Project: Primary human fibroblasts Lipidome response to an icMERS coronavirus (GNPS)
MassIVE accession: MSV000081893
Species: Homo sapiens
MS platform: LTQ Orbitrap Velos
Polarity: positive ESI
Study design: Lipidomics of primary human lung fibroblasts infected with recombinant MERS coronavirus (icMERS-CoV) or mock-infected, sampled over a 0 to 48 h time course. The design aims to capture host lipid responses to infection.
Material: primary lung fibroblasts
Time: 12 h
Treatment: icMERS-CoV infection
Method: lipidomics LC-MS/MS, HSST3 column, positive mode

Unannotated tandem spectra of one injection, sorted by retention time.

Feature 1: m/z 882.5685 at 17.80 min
| m/z | rel. int. |
|---|---|
| 298.2108 | 170 |
| 385.2498 | 124 |
| 467.3941 | 267 |
| 499.3603 | 337 |
| 581.4500 | 999 |
| 668.5903 | 202 |
| 750.7069 | 318 |
| 782.5682 | 523 |
| 864.5801 | 72 |
| 865.6631 | 208 |

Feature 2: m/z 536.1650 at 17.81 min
| m/z | rel. int. |
|---|---|
| 149.0444 | 506 |
| 167.0549 | 141 |
| 221.0836 | 99 |
| 223.0629 | 95 |
| 281.0504 | 575 |
| 299.0610 | 999 |
| 341.0168 | 88 |
| 344.9752 | 204 |
| 359.0275 | 155 |
| 415.0354 | 435 |

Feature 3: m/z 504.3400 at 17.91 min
| m/z | rel. int. |
|---|---|
| 103.0388 | 999 |
| 104.0421 | 284 |
| 105.0429 | 134 |
| 108.0442 | 75 |
| 121.0645 | 169 |
| 122.0678 | 81 |
| 165.0903 | 116 |
| 166.0940 | 91 |
| 233.1890 | 67 |
| 279.2225 | 77 |

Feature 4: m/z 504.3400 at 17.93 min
| m/z | rel. int. |
|---|---|
| 209.0676 | 66 |
| 210.1127 | 59 |
| 235.1241 | 53 |
| 236.0978 | 42 |
| 373.2203 | 359 |
| 374.2339 | 999 |
| 375.2161 | 861 |
| 486.3351 | 267 |
| 487.3901 | 557 |

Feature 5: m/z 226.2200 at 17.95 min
| m/z | rel. int. |
|---|---|
| 126.9920 | 76 |
| 142.0826 | 70 |
| 165.1396 | 45 |
| 167.1971 | 987 |
| 168.1682 | 115 |
| 180.2285 | 107 |
| 184.2108 | 161 |
| 190.2310 | 98 |
| 193.1814 | 60 |
| 208.2194 | 999 |

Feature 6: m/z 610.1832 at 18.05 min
| m/z | rel. int. |
|---|---|
| 149.0444 | 461 |
| 221.0836 | 495 |
| 239.0941 | 339 |
| 281.0505 | 263 |
| 285.0089 | 957 |
| 299.0610 | 466 |
| 344.9753 | 160 |
| 355.0689 | 999 |
| 400.9837 | 264 |
| 418.9945 | 173 |

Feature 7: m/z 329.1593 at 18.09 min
| m/z | rel. int. |
|---|---|
| 187.1577 | 540 |
| 213.0772 | 157 |
| 217.0899 | 141 |
| 251.0928 | 248 |
| 253.0796 | 510 |
| 268.2575 | 679 |
| 269.2064 | 729 |
| 273.0733 | 999 |
| 311.2410 | 599 |
| 312.2276 | 184 |

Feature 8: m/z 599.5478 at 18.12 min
| m/z | rel. int. |
|---|---|
| 348.3554 | 53 |
| 460.4752 | 595 |
| 486.5624 | 100 |
| 487.5044 | 999 |

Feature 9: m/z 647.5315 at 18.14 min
| m/z | rel. int. |
|---|---|
| 396.3165 | 50 |
| 438.5201 | 50 |
| 508.5096 | 664 |
| 526.5727 | 104 |
| 535.5104 | 999 |
| 547.3207 | 118 |
| 576.3204 | 40 |
| 600.6429 | 325 |
| 629.5993 | 146 |

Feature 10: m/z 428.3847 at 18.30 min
| m/z | rel. int. |
|---|---|
| 209.0783 | 97 |
| 269.3286 | 186 |
| 270.3098 | 214 |
| 299.1765 | 901 |
| 316.3275 | 291 |
| 318.9918 | 999 |
| 341.1631 | 249 |
| 393.3750 | 417 |
| 410.3633 | 335 |
| 411.3925 | 622 |

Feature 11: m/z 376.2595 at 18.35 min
| m/z | rel. int. |
|---|---|
| 257.3196 | 156 |
| 293.3517 | 304 |
| 302.2794 | 252 |
| 316.2612 | 161 |
| 320.3625 | 102 |
| 330.2988 | 102 |
| 341.3507 | 173 |
| 357.4374 | 80 |
| 358.3452 | 999 |
| 359.3239 | 572 |

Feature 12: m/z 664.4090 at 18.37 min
| m/z | rel. int. |
|---|---|
| 156.9380 | 287 |
| 271.0230 | 251 |
| 551.4843 | 45 |
| 608.4691 | 158 |
| 615.3068 | 999 |
| 647.5423 | 90 |
